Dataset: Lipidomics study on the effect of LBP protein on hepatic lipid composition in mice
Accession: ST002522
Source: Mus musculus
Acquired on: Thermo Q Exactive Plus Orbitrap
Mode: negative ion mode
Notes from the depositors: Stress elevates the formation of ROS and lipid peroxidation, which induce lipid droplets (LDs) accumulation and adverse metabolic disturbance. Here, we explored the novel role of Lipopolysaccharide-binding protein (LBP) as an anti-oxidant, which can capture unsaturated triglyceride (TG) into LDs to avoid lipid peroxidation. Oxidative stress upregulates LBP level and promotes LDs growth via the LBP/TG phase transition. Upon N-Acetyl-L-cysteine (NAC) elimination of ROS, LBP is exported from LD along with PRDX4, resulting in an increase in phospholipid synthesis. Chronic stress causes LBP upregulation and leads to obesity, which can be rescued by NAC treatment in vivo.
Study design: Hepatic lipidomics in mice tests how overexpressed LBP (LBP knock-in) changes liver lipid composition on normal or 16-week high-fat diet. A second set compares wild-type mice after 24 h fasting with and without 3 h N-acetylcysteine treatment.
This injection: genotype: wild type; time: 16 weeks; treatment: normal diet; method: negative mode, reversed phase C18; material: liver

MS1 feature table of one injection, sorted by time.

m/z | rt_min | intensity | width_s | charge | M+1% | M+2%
215.172 | 13.53 | 9.2e4 | 7 | - | - | -
344.133 | 13.53 | 8.3e4 | 8 | - | - | -
491.356 | 13.53 | 7.1e4 | 10 | - | - | -
973.666 | 13.53 | 6.8e4 | 7 | - | - | -
294.177 | 13.53 | 6.5e4 | 14 | - | - | -
1277.563 | 13.53 | 5.7e4 | 6 | - | - | -
700.478 | 13.53 | 4.9e4 | 10 | - | - | -
506.333 | 13.53 | 4.7e4 | 11 | - | - | -
390.903 | 13.53 | 4.3e4 | 25 | - | - | -
230.047 | 13.53 | 4.2e4 | 57 | - | - | -
283.226 | 13.53 | 4.1e4 | 14 | - | - | -
1147.609 | 13.53 | 4.1e4 | 7 | - | - | -
201.939 | 13.53 | 4.0e4 | 16 | - | - | -
985.632 | 13.56 | 2.6e5 | 8 | 1 | 56 | 42
1005.617 | 13.56 | 1.9e5 | 7 | 1 | 48 | -
941.593 | 13.56 | 1.7e5 | 7 | 1 | 51 | -
1057.631 | 13.56 | 1.7e5 | 7 | 1 | 64 | -
1053.620 | 13.56 | 1.6e5 | 8 | 1 | 57 | 52
1073.603 | 13.56 | 1.6e5 | 7 | 1 | 66 | -
876.677 | 13.56 | 1.5e5 | 7 | 1 | 39 | -
1125.618 | 13.56 | 1.4e5 | 8 | 1 | 67 | -
1121.606 | 13.56 | 1.4e5 | 7 | - | - | -
1267.606 | 13.56 | 1.2e5 | 8 | 1 | 58 | -
1193.605 | 13.56 | 1.2e5 | 8 | - | - | -
1011.635 | 13.56 | 1.0e5 | 7 | 1 | 82 | -
395.891 | 13.56 | 8.8e4 | 25 | - | - | -
1001.616 | 13.56 | 8.5e4 | 6 | 1 | 92 | -
1189.590 | 13.56 | 7.9e4 | 7 | - | - | -
1209.576 | 13.56 | 7.7e4 | 7 | 1 | 89 | -
1004.612 | 13.56 | 7.2e4 | 6 | - | - | -
214.928 | 13.56 | 6.9e4 | 7 | - | - | -
214.951 | 13.56 | 6.5e4 | 107 | - | - | -
1072.598 | 13.56 | 6.3e4 | 6 | - | - | -
1069.602 | 13.56 | 6.3e4 | 7 | - | - | -
1009.580 | 13.56 | 6.1e4 | 7 | - | - | -
1261.591 | 13.56 | 6.0e4 | 8 | - | - | -
1123.606 | 13.56 | 5.8e4 | 7 | - | - | -
267.142 | 13.56 | 5.3e4 | 76 | - | - | -
1257.577 | 13.56 | 5.2e4 | 6 | - | - | -
1077.567 | 13.56 | 5.1e4 | 6 | - | - | -
205.070 | 13.56 | 4.1e4 | 10 | - | - | -
1199.551 | 13.56 | 4.0e4 | 6 | - | - | -
232.913 | 13.58 | 5.2e4 | 76 | - | - | -
1191.594 | 13.58 | 4.6e4 | 7 | - | - | -
296.229 | 13.58 | 4.4e4 | 48 | - | - | -
472.333 | 13.58 | 4.2e4 | 117 | - | - | -
299.221 | 13.58 | 4.1e4 | 15 | - | - | -
380.269 | 13.58 | 3.9e4 | 12 | - | - | -
325.860 | 13.60 | 4.9e4 | 113 | - | - | -
363.873 | 13.60 | 4.3e4 | 15 | - | - | -
872.679 | 13.63 | 1.4e5 | 5 | 1 | 55 | -
215.024 | 13.63 | 7.8e4 | 74 | - | - | -
303.143 | 13.63 | 4.1e4 | 26 | - | - | -
443.828 | 13.63 | 4.0e4 | 40 | - | - | -
215.063 | 13.65 | 5.4e4 | 32 | - | - | -
614.825 | 13.65 | 4.4e4 | 10 | - | - | -
258.914 | 13.67 | 1.7e5 | 274 | - | - | -
570.834 | 13.69 | 3.9e4 | 8 | - | - | -
536.819 | 13.72 | 5.4e4 | 18 | - | - | -
914.680 | 13.72 | 5.0e4 | 5 | - | - | -
582.878 | 13.74 | 2.5e5 | 107 | - | - | -
712.833 | 13.74 | 5.6e4 | 67 | - | - | -
740.843 | 13.74 | 5.0e4 | 98 | - | - | -
430.859 | 13.74 | 4.2e4 | 11 | - | - | -
482.872 | 13.74 | 4.2e4 | 11 | - | - | -
760.603 | 13.76 | 3.5e5 | 7 | 1 | 44 | -
705.593 | 13.76 | 2.4e5 | 7 | 1 | 58 | -
384.860 | 13.76 | 2.3e5 | 263 | - | - | -
436.875 | 13.76 | 1.6e5 | 111 | - | - | -
728.535 | 13.76 | 1.1e5 | 6 | - | - | -
662.831 | 13.76 | 7.0e4 | 81 | - | - | -
314.930 | 13.76 | 6.8e4 | 26 | - | - | -
526.864 | 13.76 | 6.5e4 | 18 | - | - | -
782.827 | 13.76 | 6.3e4 | 81 | - | - | -
472.914 | 13.76 | 6.0e4 | 115 | - | - | -
447.906 | 13.76 | 4.1e4 | 73 | - | - | -
322.902 | 13.79 | 1.4e5 | 80 | - | - | -
726.536 | 13.79 | 1.2e5 | 6 | - | - | -
718.852 | 13.79 | 1.0e5 | 91 | - | - | -
410.862 | 13.79 | 7.0e4 | 168 | - | - | -
566.900 | 13.79 | 6.7e4 | 88 | - | - | -
540.818 | 13.79 | 5.9e4 | 105 | - | - | -
312.874 | 13.79 | 4.9e4 | 69 | - | - | -
754.653 | 13.79 | 4.4e4 | 8 | - | - | -
256.861 | 13.79 | 4.3e4 | 130 | - | - | -
686.834 | 13.79 | 4.3e4 | 102 | - | - | -
468.832 | 13.79 | 4.0e4 | 12 | - | - | -
698.796 | 13.79 | 4.0e4 | 29 | - | - | -
388.823 | 13.79 | 3.8e4 | 66 | - | - | -
203.058 | 13.81 | 1.3e5 | 318 | - | - | -
780.532 | 13.81 | 1.1e5 | 5 | - | - | -
698.626 | 13.81 | 9.2e4 | 5 | - | - | -
592.833 | 13.81 | 8.5e4 | 161 | - | - | -
336.939 | 13.81 | 7.3e4 | 215 | - | - | -
244.886 | 13.81 | 5.8e4 | 30 | - | - | -
384.872 | 13.81 | 4.6e4 | 55 | - | - | -
231.003 | 13.81 | 4.4e4 | 170 | - | - | -
562.822 | 13.81 | 4.0e4 | 22 | - | - | -
656.882 | 13.83 | 2.2e5 | 107 | - | - | -
734.587 | 13.83 | 2.0e5 | 7 | 1 | 43 | -
468.894 | 13.83 | 1.6e5 | 172 | - | - | -
301.541 | 13.83 | 1.2e5 | 7 | - | - | -
386.857 | 13.83 | 7.7e4 | 179 | - | - | -
372.899 | 13.83 | 7.2e4 | 120 | - | - | -
634.821 | 13.83 | 7.1e4 | 121 | - | - | -
370.884 | 13.83 | 5.9e4 | 82 | - | - | -
802.812 | 13.83 | 5.4e4 | 52 | - | - | -
215.986 | 13.83 | 4.8e4 | 8 | - | - | -
363.874 | 13.83 | 4.3e4 | 12 | - | - | -
499.326 | 13.83 | 4.3e4 | 11 | - | - | -
203.091 | 13.83 | 4.2e4 | 12 | - | - | -
229.935 | 13.83 | 3.8e4 | 16 | - | - | -
560.883 | 13.83 | 3.8e4 | 36 | - | - | -
318.869 | 13.83 | 3.8e4 | 61 | - | - | -
462.875 | 13.85 | 3.2e5 | 195 | - | - | -
598.850 | 13.85 | 2.2e5 | 107 | - | - | -
362.939 | 13.85 | 2.1e5 | 172 | - | - | -
679.578 | 13.85 | 1.7e5 | 7 | 1 | 49 | -
368.887 | 13.85 | 1.5e5 | 195 | - | - | -
294.951 | 13.85 | 1.4e5 | 240 | - | - | -
572.849 | 13.85 | 1.3e5 | 104 | - | - | -
640.837 | 13.85 | 1.2e5 | 103 | - | - | -
503.878 | 13.85 | 1.2e5 | 108 | - | - | -
702.519 | 13.85 | 1.1e5 | 5 | - | - | -
734.825 | 13.85 | 9.1e4 | 68 | - | - | -
765.516 | 13.85 | 8.5e4 | 5 | - | - | -
714.840 | 13.85 | 8.3e4 | 103 | - | - | -
332.920 | 13.85 | 7.9e4 | 187 | - | - | -
458.877 | 13.85 | 6.8e4 | 84 | - | - | -
248.898 | 13.85 | 6.4e4 | 14 | - | - | -
249.962 | 13.85 | 5.8e4 | 80 | - | - | -
506.858 | 13.85 | 5.7e4 | 55 | - | - | -
360.972 | 13.85 | 5.6e4 | 56 | - | - | -
648.850 | 13.85 | 5.5e4 | 38 | - | - | -
513.340 | 13.85 | 5.3e4 | 41 | - | - | -
780.576 | 13.85 | 5.1e4 | 5 | - | - | -
215.067 | 13.85 | 5.0e4 | 69 | - | - | -
400.845 | 13.85 | 4.9e4 | 83 | - | - | -
630.809 | 13.85 | 4.1e4 | 72 | - | - | -
460.328 | 13.85 | 4.0e4 | 30 | - | - | -
218.981 | 13.85 | 4.0e4 | 67 | - | - | -
822.808 | 13.85 | 3.9e4 | 14 | - | - | -
530.862 | 13.87 | 2.6e5 | 172 | - | - | -
873.706 | 13.87 | 2.2e5 | 7 | 1 | 56 | -
536.881 | 13.87 | 1.8e5 | 106 | - | - | -
402.882 | 13.87 | 1.2e5 | 248 | - | - | -
488.890 | 13.87 | 9.5e4 | 42 | - | - | -
576.860 | 13.87 | 9.5e4 | 37 | - | - | -
941.689 | 13.87 | 8.0e4 | 5 | 1 | 94 | -
300.900 | 13.87 | 8.0e4 | 113 | - | - | -
792.856 | 13.87 | 6.5e4 | 95 | - | - | -
498.846 | 13.87 | 6.3e4 | 161 | - | - | -
392.853 | 13.87 | 5.9e4 | 91 | - | - | -
424.909 | 13.87 | 5.2e4 | 56 | - | - | -
527.356 | 13.87 | 4.5e4 | 92 | - | - | -
537.094 | 13.87 | 4.2e4 | 20 | - | - | -
214.953 | 13.87 | 4.1e4 | 10 | - | - | -
924.671 | 13.90 | 2.9e5 | 5 | 1 | 50 | -
254.915 | 13.90 | 1.9e5 | 172 | - | - | -
992.659 | 13.90 | 8.4e4 | 5 | - | - | -
540.901 | 13.90 | 5.5e4 | 36 | - | - | -
430.859 | 13.90 | 4.3e4 | 76 | - | - | -
778.517 | 13.92 | 1.1e5 | 6 | - | - | -
550.859 | 13.92 | 5.8e4 | 51 | - | - | -
334.895 | 13.92 | 5.3e4 | 164 | - | - | -
728.637 | 13.92 | 4.6e4 | 8 | - | - | -
496.947 | 13.92 | 4.2e4 | 11 | - | - | -
624.865 | 13.94 | 1.0e5 | 108 | - | - | -
810.544 | 13.94 | 7.7e4 | 8 | - | - | -
792.788 | 13.94 | 5.4e4 | 37 | - | - | -
215.064 | 13.94 | 5.2e4 | 39 | - | - | -
392.835 | 13.94 | 4.1e4 | 92 | - | - | -
604.868 | 13.97 | 1.1e5 | 95 | - | - | -
556.877 | 13.99 | 9.8e4 | 106 | - | - | -
520.833 | 13.99 | 8.9e4 | 173 | - | - | -
580.863 | 13.99 | 8.5e4 | 106 | - | - | -
215.024 | 13.99 | 6.3e4 | 40 | - | - | -
614.827 | 13.99 | 4.3e4 | 55 | - | - | -
604.806 | 13.99 | 3.8e4 | 56 | - | - | -
808.829 | 13.99 | 3.8e4 | 14 | - | - | -
650.865 | 14.01 | 1.6e5 | 104 | - | - | -
786.839 | 14.01 | 6.2e4 | 82 | - | - | -
608.889 | 14.01 | 5.2e4 | 15 | - | - | -
463.877 | 14.01 | 3.8e4 | 29 | - | - | -
708.824 | 14.03 | 7.9e4 | 104 | - | - | -
692.852 | 14.03 | 7.5e4 | 85 | - | - | -
702.807 | 14.03 | 6.5e4 | 59 | - | - | -
214.013 | 14.03 | 4.1e4 | 21 | - | - | -
264.933 | 14.03 | 3.9e4 | 113 | - | - | -
874.706 | 14.06 | 7.9e4 | 7 | - | - | -
458.863 | 14.06 | 4.8e4 | 122 | - | - | -
506.332 | 14.06 | 4.6e4 | 8 | - | - | -
672.792 | 14.06 | 3.8e4 | 39 | - | - | -
672.855 | 14.08 | 7.0e4 | 97 | - | - | -
691.533 | 14.08 | 5.7e4 | 51 | 1 | 64 | -
716.838 | 14.08 | 4.7e4 | 14 | - | - | -
476.794 | 14.10 | 4.7e4 | 40 | - | - | -
574.847 | 14.10 | 4.3e4 | 77 | - | - | -
297.169 | 14.10 | 4.0e4 | 55 | - | - | -
479.866 | 14.10 | 3.8e4 | 47 | - | - | -
694.632 | 14.13 | 2.8e5 | 7 | 1 | 53 | -
426.846 | 14.13 | 4.3e4 | 82 | - | - | -
275.148 | 14.13 | 3.8e4 | 23 | - | - | -
684.604 | 14.15 | 1.2e5 | 6 | 1 | 57 | -
390.890 | 14.15 | 9.1e4 | 131 | - | - | -
656.811 | 14.17 | 7.5e4 | 82 | - | - | -
332.858 | 14.17 | 4.3e4 | 51 | - | - | -
394.850 | 14.17 | 4.1e4 | 212 | - | - | -
763.527 | 14.20 | 2.1e5 | 7 | - | - | -
670.588 | 14.20 | 1.3e5 | 7 | - | - | -
420.903 | 14.20 | 6.3e4 | 28 | - | - | -
527.868 | 14.20 | 4.3e4 | 54 | - | - | -
668.617 | 14.22 | 2.5e5 | 6 | 1 | 45 | -
658.588 | 14.22 | 1.3e5 | 6 | - | - | -
682.817 | 14.22 | 3.8e4 | 41 | - | - | -
217.106 | 14.22 | 3.8e4 | 18 | - | - | -
430.925 | 14.24 | 8.9e4 | 173 | - | - | -
310.856 | 14.24 | 4.0e4 | 17 | - | - | -
788.539 | 14.26 | 1.5e5 | 6 | - | - | -
706.632 | 14.26 | 8.5e4 | 6 | - | - | -
582.806 | 14.26 | 4.7e4 | 70 | - | - | -
526.865 | 14.29 | 5.5e4 | 41 | - | - | -
522.831 | 14.29 | 4.3e4 | 106 | - | - | -
289.883 | 14.29 | 4.2e4 | 50 | - | - | -
460.822 | 14.29 | 4.2e4 | 205 | - | - | -
794.549 | 14.31 | 1.9e5 | 8 | 1 | 52 | -
646.853 | 14.31 | 1.4e5 | 108 | - | - | -
712.643 | 14.31 | 1.2e5 | 7 | 1 | 57 | -
702.613 | 14.31 | 6.1e4 | 6 | - | - | -
526.850 | 14.31 | 5.4e4 | 52 | - | - | -
379.919 | 14.31 | 5.3e4 | 156 | - | - | -
401.923 | 14.33 | 8.1e4 | 110 | - | - | -
438.871 | 14.33 | 5.1e4 | 128 | - | - | -
514.817 | 14.33 | 4.7e4 | 135 | - | - | -
243.195 | 14.33 | 4.5e4 | 44 | - | - | -
255.195 | 14.33 | 4.4e4 | 74 | - | - | -
333.936 | 14.36 | 1.0e5 | 108 | - | - | -
240.927 | 14.36 | 8.0e4 | 254 | - | - | -
660.821 | 14.36 | 6.8e4 | 72 | - | - | -
446.829 | 14.36 | 4.3e4 | 149 | - | - | -
798.806 | 14.36 | 4.3e4 | 51 | - | - | -
205.024 | 14.36 | 4.3e4 | 63 | - | - | -
504.862 | 14.38 | 1.5e5 | 107 | - | - | -
571.866 | 14.38 | 7.2e4 | 103 | - | - | -
730.817 | 14.38 | 5.2e4 | 88 | - | - | -
253.143 | 14.38 | 3.9e4 | 41 | - | - | -
225.148 | 14.38 | 3.8e4 | 17 | - | - | -
792.533 | 14.40 | 1.9e5 | 7 | 1 | 49 | -
710.626 | 14.40 | 1.1e5 | 8 | - | - | -
512.875 | 14.40 | 1.1e5 | 129 | - | - | -
700.597 | 14.40 | 8.6e4 | 6 | - | - | -
323.184 | 14.40 | 4.1e4 | 50 | - | - | -
578.866 | 14.45 | 2.0e5 | 107 | - | - | -
308.914 | 14.47 | 1.2e5 | 239 | - | - | -
317.949 | 14.47 | 7.4e4 | 104 | 1 | 31 | -
589.898 | 14.52 | 5.8e4 | 47 | - | - | -
666.837 | 14.54 | 1.4e5 | 107 | - | - | -
740.780 | 14.54 | 3.9e4 | 13 | - | - | -
636.824 | 14.56 | 6.1e4 | 145 | - | - | -
442.891 | 14.59 | 3.1e5 | 110 | - | - | -
537.897 | 14.59 | 7.4e4 | 123 | - | - | -
605.885 | 14.59 | 4.9e4 | 85 | - | - | -
595.855 | 14.59 | 4.5e4 | 21 | - | - | -
537.094 | 14.59 | 4.4e4 | 74 | - | - | -
634.887 | 14.59 | 4.2e4 | 27 | - | - | -
608.888 | 14.59 | 4.1e4 | 30 | - | - | -
334.137 | 14.59 | 4.0e4 | 33 | - | - | -
528.848 | 14.59 | 3.8e4 | 19 | - | - | -
698.795 | 14.59 | 3.7e4 | 17 | - | - | -
562.821 | 14.61 | 3.8e4 | 26 | - | - | -
325.904 | 14.66 | 4.0e4 | 44 | - | - | -
764.538 | 14.68 | 1.6e5 | 7 | - | - | -
724.868 | 14.68 | 1.2e5 | 104 | - | - | -
618.847 | 14.68 | 5.3e4 | 95 | - | - | -
228.901 | 14.68 | 5.0e4 | 43 | - | - | -
1090.301 | 14.68 | 4.1e4 | 21 | - | - | -
316.872 | 14.70 | 1.1e5 | 107 | - | - | -
521.910 | 14.70 | 6.3e4 | 193 | - | - | -
594.841 | 14.70 | 5.9e4 | 42 | - | - | -
363.940 | 14.70 | 4.1e4 | 10 | - | - | -
802.555 | 14.73 | 9.0e4 | 6 | - | - | -
214.992 | 14.75 | 5.5e4 | 44 | - | - | -
844.798 | 14.75 | 4.1e4 | 37 | - | - | -
247.981 | 14.77 | 4.7e4 | 65 | - | - | -
223.026 | 14.77 | 4.0e4 | 7 | - | - | -
301.543 | 14.80 | 8.7e4 | 7 | - | - | -
325.860 | 14.80 | 5.8e4 | 261 | - | - | -
707.609 | 14.82 | 2.4e5 | 6 | 1 | 58 | -
762.619 | 14.82 | 2.0e5 | 6 | - | - | -
444.888 | 14.82 | 1.1e5 | 107 | - | - | -
452.846 | 14.82 | 9.7e4 | 112 | - | - | -
728.553 | 14.82 | 8.7e4 | 6 | - | - | -
730.552 | 14.82 | 8.2e4 | 6 | - | - | -
724.800 | 14.82 | 6.3e4 | 78 | - | - | -
704.810 | 14.82 | 5.8e4 | 102 | - | - | -
265.949 | 14.82 | 5.2e4 | 183 | - | - | -
760.838 | 14.82 | 5.0e4 | 89 | - | - | -
214.949 | 14.82 | 4.6e4 | 36 | - | - | -
218.981 | 14.82 | 4.2e4 | 63 | - | - | -
448.848 | 14.82 | 4.1e4 | 27 | - | - | -
403.262 | 14.82 | 4.0e4 | 21 | - | - | -
510.878 | 14.84 | 2.7e5 | 108 | - | - | -
588.821 | 14.84 | 1.1e5 | 108 | - | - | -
498.912 | 14.84 | 8.2e4 | 15 | - | - | -
494.834 | 14.84 | 4.8e4 | 73 | - | - | -
323.907 | 14.84 | 4.5e4 | 9 | - | - | -
294.177 | 14.84 | 4.2e4 | 22 | - | - | -
468.832 | 14.84 | 4.2e4 | 34 | - | - | -
380.861 | 14.84 | 4.1e4 | 77 | - | - | -
231.122 | 14.84 | 3.8e4 | 52 | - | - | -
776.811 | 14.86 | 7.1e4 | 85 | - | - | -
1092.299 | 14.86 | 5.0e4 | 101 | - | - | -
1090.301 | 14.86 | 4.4e4 | 31 | - | - | -
215.064 | 14.89 | 5.3e4 | 52 | - | - | -
794.617 | 14.93 | 9.5e4 | 4 | - | - | -
475.884 | 14.93 | 4.4e4 | 26 | - | - | -
466.839 | 14.95 | 7.9e4 | 185 | - | - | -
411.878 | 14.98 | 6.2e4 | 257 | - | - | -
436.891 | 14.98 | 4.8e4 | 76 | - | - | -
527.868 | 14.98 | 3.9e4 | 30 | - | - | -
318.869 | 14.98 | 3.8e4 | 29 | - | - | -
292.043 | 15.00 | 3.8e4 | 25 | - | - | -
1446.943 | 15.05 | 4.1e4 | 14 | - | - | -
790.554 | 15.07 | 3.3e5 | 6 | 1 | 45 | -
708.648 | 15.07 | 1.6e5 | 6 | - | - | -
698.618 | 15.07 | 7.8e4 | 6 | - | - | -
526.851 | 15.07 | 6.0e4 | 21 | - | - | -
746.483 | 15.07 | 4.8e4 | 25 | - | - | -
716.837 | 15.07 | 3.9e4 | 25 | - | - | -
686.619 | 15.09 | 1.1e5 | 6 | - | - | -
696.648 | 15.12 | 2.2e5 | 6 | - | - | -
827.386 | 15.12 | 7.1e4 | 59 | - | - | -
1495.952 | 15.12 | 6.5e4 | 6 | 1 | 74 | -
579.238 | 15.12 | 4.7e4 | 130 | - | - | -
939.625 | 15.12 | 3.8e4 | 11 | - | - | -
582.805 | 15.14 | 4.2e4 | 19 | - | - | -
327.252 | 15.14 | 4.0e4 | 22 | - | - | -
374.904 | 15.16 | 3.0e5 | 209 | - | - | -
469.910 | 15.16 | 8.5e4 | 162 | - | - | -
740.673 | 15.16 | 5.9e4 | 5 | - | - | -
639.853 | 15.16 | 4.4e4 | 100 | - | - | -
514.816 | 15.16 | 4.2e4 | 9 | - | - | -
408.808 | 15.16 | 3.9e4 | 51 | - | - | -
203.091 | 15.16 | 3.7e4 | 55 | - | - | -
568.837 | 15.18 | 8.0e4 | 104 | - | - | -
822.579 | 15.18 | 5.9e4 | 7 | - | - | -
534.826 | 15.18 | 5.9e4 | 214 | - | - | -
658.807 | 15.18 | 4.2e4 | 22 | - | - | -
630.808 | 15.18 | 4.1e4 | 26 | - | - | -
790.554 | 15.21 | 2.8e5 | 5 | - | - | -
708.647 | 15.21 | 1.3e5 | 7 | 1 | 50 | -
570.834 | 15.21 | 4.5e4 | 44 | - | - | -
248.885 | 15.21 | 4.2e4 | 88 | - | - | -
828.389 | 15.23 | 3.8e4 | 58 | - | - | -
1395.925 | 15.27 | 6.9e4 | 7 | - | - | -
1443.922 | 15.32 | 2.4e5 | 8 | 1 | 95 | 49
262.136 | 15.32 | 4.4e4 | 60 | - | - | -
1511.911 | 15.34 | 8.1e4 | 5 | 1 | 92 | -
214.949 | 15.36 | 5.4e4 | 16 | - | - | -
311.184 | 15.36 | 4.1e4 | 19 | - | - | -
352.705 | 15.39 | 2.9e5 | 8 | - | - | -
356.700 | 15.39 | 1.5e5 | 8 | - | - | -
1547.880 | 15.39 | 7.1e4 | 6 | - | - | -
279.855 | 15.39 | 6.8e4 | 108 | - | - | -
217.106 | 15.39 | 6.2e4 | 25 | - | - | -
1597.866 | 15.39 | 6.0e4 | 10 | - | - | -
1532.915 | 15.39 | 5.3e4 | 7 | - | - | -
275.148 | 15.39 | 5.0e4 | 95 | - | - | -
205.024 | 15.39 | 4.5e4 | 55 | - | - | -
273.133 | 15.39 | 4.2e4 | 33 | - | - | -
283.226 | 15.39 | 4.2e4 | 23 | - | - | -
281.852 | 15.39 | 4.0e4 | 41 | - | - | -
878.661 | 15.39 | 3.9e4 | 12 | - | - | -
257.817 | 15.39 | 3.9e4 | 10 | - | - | -
390.903 | 15.39 | 3.9e4 | 42 | - | - | -
271.153 | 15.39 | 3.8e4 | 64 | - | - | -
354.702 | 15.41 | 2.7e5 | 10 | - | - | -
444.640 | 15.41 | 2.6e5 | 12 | - | - | -
264.765 | 15.41 | 2.0e5 | 7 | - | - | -
260.770 | 15.41 | 1.9e5 | 11 | - | - | -
1605.913 | 15.41 | 1.7e5 | 8 | 1 | 90 | 44
446.637 | 15.41 | 1.5e5 | 12 | - | - | -
1527.895 | 15.41 | 1.3e5 | 7 | 1 | 71 | 55
1673.899 | 15.41 | 7.0e4 | 10 | 1 | 90 | 55
215.024 | 15.41 | 6.6e4 | 30 | - | - | -
493.239 | 15.41 | 5.3e4 | 40 | - | - | -
1595.885 | 15.41 | 4.9e4 | 6 | 1 | 84 | -
225.148 | 15.41 | 4.9e4 | 98 | - | - | -
361.989 | 15.41 | 4.4e4 | 6 | - | - | -
362.240 | 15.41 | 4.4e4 | 6 | - | - | -
253.179 | 15.41 | 4.4e4 | 63 | - | - | -
255.820 | 15.41 | 4.0e4 | 14 | - | - | -
221.153 | 15.41 | 3.9e4 | 44 | - | - | -
200.938 | 15.41 | 3.8e4 | 15 | - | - | -
443.299 | 15.43 | 8.9e4 | 25 | - | - | -
448.636 | 15.43 | 7.8e4 | 10 | - | - | -
253.143 | 15.43 | 4.7e4 | 96 | - | - | -
223.026 | 15.46 | 8.7e4 | 7 | - | - | -
888.527 | 15.46 | 5.7e4 | 68 | - | - | -
324.252 | 15.46 | 4.0e4 | 23 | - | - | -
